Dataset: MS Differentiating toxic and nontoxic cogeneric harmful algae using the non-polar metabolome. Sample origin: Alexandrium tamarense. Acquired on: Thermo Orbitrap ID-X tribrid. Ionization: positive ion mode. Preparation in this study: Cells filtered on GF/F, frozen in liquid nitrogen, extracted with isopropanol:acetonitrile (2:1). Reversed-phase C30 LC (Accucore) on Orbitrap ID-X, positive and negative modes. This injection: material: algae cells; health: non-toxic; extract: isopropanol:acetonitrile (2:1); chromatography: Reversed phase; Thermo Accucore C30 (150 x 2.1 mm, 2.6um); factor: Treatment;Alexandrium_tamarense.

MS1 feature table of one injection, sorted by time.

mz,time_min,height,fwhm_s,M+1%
615.496,5.88,2.7e6,5,42
638.572,5.88,4.3e5,4,28
575.503,5.88,4.1e5,5,44
507.525,5.89,3.7e5,6,35
594.630,5.89,3.3e5,6,49
974.539,5.90,6.4e5,4,76
636.556,5.93,3.4e5,5,39
865.512,5.97,6.1e5,5,69
762.603,5.97,6.0e5,5,55
958.771,5.99,1.1e6,5,66
972.786,5.99,7.5e5,5,66
888.693,5.99,5.7e5,5,63
893.648,5.99,3.6e5,5,60
916.724,6.00,5.4e5,5,54
973.566,6.05,4.5e5,5,76
951.584,6.05,4.5e5,6,72
393.298,6.05,4.1e5,23,25
1084.839,6.06,7.3e5,4,68
1008.786,6.08,1.6e6,6,62
966.739,6.08,6.4e5,6,69
943.663,6.08,5.2e5,6,65
1022.802,6.09,9.1e5,6,78
938.708,6.09,8.8e5,6,61
1166.754,6.09,3.2e5,4,85
610.541,6.12,3.2e5,6,-
651.532,6.13,5.8e5,5,48
674.608,6.13,4.0e5,4,58
590.548,6.14,2.9e6,4,36
646.577,6.14,8.2e5,5,44
613.624,6.14,4.1e5,4,39
655.671,6.15,1.0e6,4,42
669.687,6.15,6.4e5,5,39
709.586,6.15,5.9e5,4,54
732.662,6.16,4.1e5,4,45
687.604,6.17,6.7e5,5,47
774.709,6.17,4.8e5,4,52
652.672,6.18,2.5e6,6,50
610.625,6.18,9.4e5,5,38
820.607,6.18,5.7e5,4,64
666.687,6.19,2.6e6,6,52
966.572,6.19,1.4e6,6,-
970.580,6.19,1.2e6,4,45
907.522,6.19,6.7e5,4,67
587.549,6.19,3.8e5,6,35
989.561,6.20,1.0e6,5,77
636.556,6.20,4.3e5,4,43
1432.832,6.20,4.0e5,4,70
1057.686,6.20,3.9e5,6,44
594.546,6.22,3.7e5,5,32
1116.771,6.22,3.4e5,4,74
566.514,6.22,3.3e5,4,42
882.551,6.23,4.3e5,5,75
830.687,6.23,4.1e5,4,66
912.729,6.25,4.3e5,4,60
837.516,6.26,3.5e5,5,68
1060.818,6.28,3.6e5,4,87
965.480,6.31,2.9e6,4,67
1885.989,6.31,4.4e5,4,123
948.496,6.31,3.8e5,5,47
941.483,6.31,3.2e5,4,-
959.493,6.32,3.1e6,4,69
1044.619,6.32,2.2e6,5,74
942.490,6.32,8.5e5,4,-
988.556,6.32,6.1e5,4,-
810.625,6.32,5.7e5,4,28
1015.792,6.32,5.1e5,4,92
714.603,6.32,4.8e5,6,63
880.703,6.32,4.5e5,5,-
947.492,6.32,4.0e5,4,85
998.802,6.32,3.7e5,4,78
1634.019,6.32,3.5e5,3,96
894.718,6.32,3.4e5,4,52
984.786,6.33,6.1e5,6,72
838.677,6.33,5.4e5,4,62
914.708,6.33,5.2e5,4,55
922.771,6.33,4.4e5,5,74
644.561,6.34,3.2e6,4,40
691.527,6.34,1.1e6,6,45
908.755,6.34,7.2e5,4,65
672.593,6.34,4.2e5,4,56
590.551,6.35,1.3e6,4,39
649.517,6.35,9.8e5,4,39
607.577,6.35,5.6e5,4,42
677.656,6.36,1.2e6,4,45
635.609,6.36,7.9e5,4,46
691.671,6.36,7.5e5,4,57
900.729,6.36,7.5e5,4,62
612.533,6.36,5.7e5,4,51
1354.897,6.36,5.1e5,4,84
1142.753,6.36,4.0e5,4,68
1454.929,6.37,6.2e5,5,97
660.556,6.37,3.7e5,6,61
480.514,6.38,1.3e6,5,33
1554.107,6.38,1.3e6,4,93
1210.943,6.38,5.6e5,3,72
567.619,6.38,3.3e5,4,53
1166.787,6.39,1.8e6,4,85
906.661,6.40,2.2e6,4,69
963.727,6.40,4.1e5,4,27
905.640,6.40,3.9e5,4,51
883.585,6.41,1.7e6,4,66
948.708,6.41,8.2e5,4,70
866.630,6.41,5.0e5,4,63
962.723,6.41,4.0e5,4,-
1054.684,6.42,2.4e6,5,81
1068.700,6.42,1.6e6,4,91
987.448,6.42,7.4e5,5,67
966.572,6.42,7.4e5,5,-
989.561,6.42,7.2e5,4,61
1070.823,6.42,6.8e5,4,70
1090.755,6.42,3.4e5,4,97
1092.738,6.42,1.3e6,4,66
970.580,6.42,5.9e5,4,46
506.530,6.42,3.6e5,4,42
907.522,6.42,3.3e5,6,75
911.745,6.43,1.0e6,4,70
1214.917,6.43,5.5e5,3,83
952.703,6.43,5.0e5,4,67
876.729,6.43,4.1e5,4,66
762.709,6.43,3.5e5,4,66
436.342,6.44,1.4e6,47,29
1264.933,6.44,1.1e6,3,83
675.604,6.44,8.5e5,4,45
697.586,6.44,7.6e5,3,41
802.740,6.44,4.5e5,4,45
723.601,6.45,2.4e6,4,53
832.241,6.45,1.7e6,4,63
1380.913,6.45,1.3e6,4,83
1280.882,6.45,1.2e6,4,72
788.724,6.45,1.1e6,4,50
746.677,6.45,1.0e6,4,47
854.630,6.45,5.9e5,3,48
810.625,6.45,3.6e5,4,53
701.619,6.46,3.1e6,4,54
1094.754,6.46,1.0e6,3,70
551.503,6.46,6.1e5,4,37
659.484,6.46,4.0e5,4,57
586.541,6.47,2.4e6,4,38
1066.755,6.47,1.2e6,5,59
1147.908,6.47,7.0e5,4,71
1474.953,6.47,5.0e5,4,86
890.708,6.47,4.6e5,3,70
1155.047,6.47,4.4e5,3,74
960.786,6.47,3.5e5,4,69
1186.018,6.48,2.9e6,3,77
313.274,6.48,4.6e5,4,-
899.818,6.48,4.3e5,3,67
1181.063,6.48,4.2e5,3,80
610.661,6.49,2.8e6,4,38
577.519,6.49,8.5e5,4,38
554.598,6.49,4.8e5,3,31
743.559,6.50,2.7e6,4,48
1212.034,6.50,1.6e6,3,105
766.635,6.50,8.1e5,4,67
916.724,6.50,7.1e5,3,41
986.802,6.50,5.9e5,3,-
1000.817,6.50,4.0e5,3,64
685.499,6.50,4.0e5,4,46
1338.080,6.51,4.1e5,3,85
776.598,6.52,4.3e5,9,-
693.564,6.52,3.7e5,5,57
818.645,6.52,3.2e5,9,-
622.661,6.53,5.0e5,4,49
638.572,6.53,3.9e5,4,32
895.621,6.53,2.8e6,3,67
764.619,6.53,1.6e6,4,56
535.556,6.53,7.7e5,4,46
636.677,6.53,5.5e5,3,43
753.522,6.53,4.8e5,3,-
173.449,6.53,4.7e5,3,-
896.649,6.53,3.7e5,4,59
925.733,6.53,3.4e5,4,-
922.714,6.53,3.4e5,14,-
918.698,6.54,1.5e6,3,70
856.703,6.54,1.1e6,3,41
1304.882,6.54,5.3e5,3,67
861.658,6.54,5.0e5,3,51
688.609,6.54,4.8e5,5,-
662.572,6.55,6.5e5,4,42
1144.769,6.55,6.0e5,4,-
1372.832,6.55,5.2e5,3,52
173.448,6.55,3.3e5,5,-
791.790,6.56,7.2e5,6,80
1355.805,6.56,5.3e5,4,96
1121.726,6.57,8.7e5,4,65
898.713,6.57,6.0e5,4,62
950.723,6.58,2.6e6,3,74
964.739,6.58,1.9e6,3,68
826.713,6.58,1.5e6,4,58
907.656,6.58,1.2e6,3,48
892.645,6.58,1.1e6,3,60
868.645,6.58,8.8e5,4,71
901.575,6.58,3.7e5,4,75
973.509,6.58,3.3e5,4,85
1016.740,6.59,1.2e6,3,61
852.671,6.59,1.2e6,3,58
1142.787,6.59,9.5e5,3,75
698.608,6.59,7.2e5,3,58
691.671,6.59,6.1e5,3,36
604.566,6.59,5.3e5,3,58
911.674,6.59,4.3e5,3,43
857.627,6.59,3.7e5,3,69
898.750,6.59,3.2e5,3,50
804.614,6.60,6.1e5,3,45
1090.755,6.60,5.6e5,4,91
986.802,6.61,1.9e6,3,60
916.724,6.61,1.6e6,4,66
413.266,6.61,1.2e6,6,26
921.680,6.61,5.1e5,4,48
1164.901,6.61,5.0e5,4,58
944.755,6.61,5.0e5,4,75
748.567,6.62,2.0e6,4,51
1000.818,6.62,1.2e6,3,80
753.522,6.62,4.5e5,3,47
478.389,6.63,2.9e6,10,35
638.608,6.63,1.2e6,3,45
596.561,6.63,8.7e5,4,42
573.485,6.63,7.8e5,3,35
652.624,6.63,5.3e5,4,35
493.408,6.63,5.0e5,10,-
595.541,6.63,3.3e5,4,-
928.760,6.64,2.5e6,3,67
551.503,6.64,1.7e6,4,38
568.530,6.64,1.5e6,4,29
886.713,6.64,1.4e6,4,61
971.695,6.64,7.6e5,2,72
1036.818,6.65,3.2e6,4,78
1050.833,6.65,2.2e6,4,74
1369.821,6.65,2.0e6,3,76
1386.848,6.65,2.0e6,3,65
1196.928,6.65,9.1e5,4,67
994.771,6.65,8.7e5,3,69
1403.874,6.65,8.3e5,3,90
1147.909,6.65,4.6e5,3,67
883.642,6.65,3.9e5,3,70
852.540,6.65,3.3e5,3,80
1250.917,6.65,2.8e6,3,80
1200.901,6.65,1.3e6,4,86
906.718,6.65,1.2e6,3,65
1142.953,6.65,1.0e6,3,73
1168.802,6.65,7.4e5,4,64
688.609,6.65,7.0e5,4,43
992.755,6.65,6.1e5,3,55
854.687,6.65,5.3e5,6,60
750.582,6.65,4.7e5,6,51
1062.833,6.65,3.8e5,3,75
1405.880,6.65,3.8e5,3,-
1076.849,6.65,3.4e5,3,68
1582.138,6.66,2.9e6,3,107
1144.802,6.66,1.2e6,3,74
1092.771,6.66,1.1e6,4,78
876.672,6.66,9.3e5,5,85
798.640,6.66,7.1e5,4,58
1121.691,6.66,6.0e5,4,-
902.687,6.66,3.7e5,20,-
764.640,6.66,3.3e5,4,45
903.563,6.67,1.2e6,3,47
862.713,6.67,1.1e6,3,76
956.734,6.67,7.2e5,5,80
910.714,6.67,4.8e5,7,-
802.656,6.67,4.2e5,3,36
1164.832,6.67,4.1e5,3,75
1098.756,6.67,3.8e5,4,-
830.630,6.68,2.5e6,3,56
878.687,6.68,2.3e6,6,58
1099.709,6.68,2.1e6,4,70
904.703,6.68,1.8e6,4,62
1659.155,6.68,5.4e5,3,123
970.771,6.68,4.4e5,5,96
598.577,6.68,3.2e5,4,-
910.692,6.69,3.2e6,2,68
952.739,6.69,2.4e6,3,75
934.692,6.69,1.7e6,2,63
887.616,6.69,1.6e6,3,-
1120.769,6.69,1.6e6,3,64
976.739,6.69,1.1e6,3,92
806.687,6.69,9.4e5,3,57
990.755,6.69,7.5e5,2,63
338.342,6.69,4.9e5,11,-
1068.771,6.69,4.9e5,4,48
1122.694,6.69,4.5e5,4,-
974.781,6.69,4.4e5,4,67
889.623,6.69,4.2e5,2,-
804.671,6.69,4.0e5,4,-
933.672,6.69,3.8e5,2,48
918.661,6.69,3.7e5,2,71
800.604,6.69,3.6e5,6,48
740.640,6.69,3.4e5,3,-
906.260,6.70,2.0e6,4,80
894.661,6.70,1.5e6,3,60
966.755,6.70,1.2e6,3,-
911.617,6.70,8.7e5,3,-
856.645,6.70,8.3e5,4,65
1112.870,6.70,4.7e5,4,68
994.723,6.70,4.0e5,3,-
954.718,6.70,3.8e5,7,61
1293.879,6.70,3.6e5,2,-
1799.296,6.72,1.1e6,6,139
1779.362,6.72,7.0e5,4,-
806.630,6.72,3.9e5,2,-
1138.834,6.73,1.2e6,3,52
782.645,6.73,1.0e6,6,53
1002.698,6.73,6.1e5,4,-
920.619,6.73,5.8e5,3,-
1847.435,6.73,5.8e5,2,-
1192.881,6.73,5.2e5,3,75
935.211,6.73,4.9e5,3,-
904.940,6.73,4.7e5,4,-
1801.354,6.73,4.3e5,4,101
921.634,6.73,3.3e5,4,-
593.598,6.74,3.1e6,4,40
1824.450,6.74,2.7e6,3,129
1289.864,6.74,2.1e6,3,89
866.708,6.74,2.0e6,4,66
680.703,6.74,1.8e6,4,48
936.786,6.74,1.4e6,4,77
1272.838,6.74,1.1e6,3,84
1047.818,6.74,1.0e6,3,57
1762.406,6.74,6.3e5,3,90
1192.845,6.74,3.8e5,4,-
1118.786,6.75,2.4e6,3,87
694.719,6.75,1.6e6,4,47
950.802,6.75,1.0e6,4,86
173.448,6.75,9.0e5,3,-
892.724,6.75,8.1e5,4,36
1549.057,6.75,6.9e5,2,73
911.718,6.75,4.4e5,8,-
1309.916,6.75,3.9e5,6,66
812.698,6.76,2.7e6,3,57
877.675,6.76,6.0e5,4,-
1022.754,6.76,5.8e5,4,94
909.551,6.76,5.7e5,4,-
1003.702,6.76,5.2e5,4,-
962.802,6.76,4.1e5,6,-
1777.355,6.76,9.2e5,5,121
1150.885,6.76,9.0e5,3,64
1218.860,6.76,7.4e5,3,64
1099.742,6.76,6.4e5,3,89
805.675,6.76,4.2e5,8,-
974.673,6.76,4.0e5,7,-
1780.366,6.76,3.9e5,4,-
1382.929,6.77,1.5e6,5,120
870.661,6.77,1.2e6,5,76
1827.371,6.77,6.7e5,2,98
714.603,6.78,3.2e6,3,49
1121.806,6.78,5.9e5,3,-
939.726,6.78,4.4e5,3,-
1118.829,6.78,4.1e5,3,-
938.723,6.78,4.1e5,3,-
844.645,6.78,4.0e5,3,-
464.373,6.78,3.8e5,5,-
874.750,6.78,3.4e5,7,-
834.713,6.79,1.6e6,3,70
647.459,6.79,1.3e6,3,58
978.755,6.79,1.2e6,4,65
918.740,6.79,1.0e6,3,52
764.574,6.79,7.2e5,16,-
1247.853,6.79,7.2e5,3,-
1853.278,6.79,6.3e5,2,63
1246.849,6.79,5.2e5,3,-
953.605,6.79,4.4e5,4,-
954.609,6.79,4.3e5,3,-
1518.421,6.79,3.9e5,2,-
950.781,6.79,3.7e5,4,-
959.687,6.80,3.0e6,3,47
915.748,6.80,2.9e6,3,27
944.755,6.80,2.0e6,3,52
508.545,6.80,1.8e6,3,33
1192.932,6.80,1.7e6,3,87
880.703,6.80,1.6e6,6,68
1014.833,6.80,1.3e6,3,62
988.739,6.80,1.2e6,3,57
1847.319,6.80,1.2e6,3,86
988.817,6.80,9.6e5,3,51
1028.849,6.80,8.4e5,3,62
992.770,6.80,7.8e5,3,58
913.632,6.80,7.7e5,3,47
1061.834,6.80,7.4e5,4,83
896.677,6.80,6.7e5,7,82
1332.913,6.80,6.2e5,3,66
974.723,6.80,6.0e5,3,79
1797.303,6.80,5.8e5,2,157
900.730,6.80,4.2e5,8,84
1713.126,6.80,4.2e5,4,101
858.661,6.81,1.2e6,3,60
173.449,6.81,6.9e5,12,-
751.562,6.81,4.4e5,20,-
926.781,6.81,3.6e5,5,83
740.640,6.81,3.6e5,4,-
954.776,6.81,3.4e5,3,-
973.703,6.81,3.2e5,2,-
1149.758,6.82,3.2e6,4,70
914.745,6.82,2.6e6,2,-
847.646,6.82,1.9e6,3,59
917.579,6.82,9.6e5,4,84
950.744,6.82,9.1e5,6,51
856.703,6.82,8.9e5,7,62
1232.964,6.82,6.0e5,3,59
917.725,6.82,5.7e5,4,37
1130.787,6.82,5.5e5,3,63
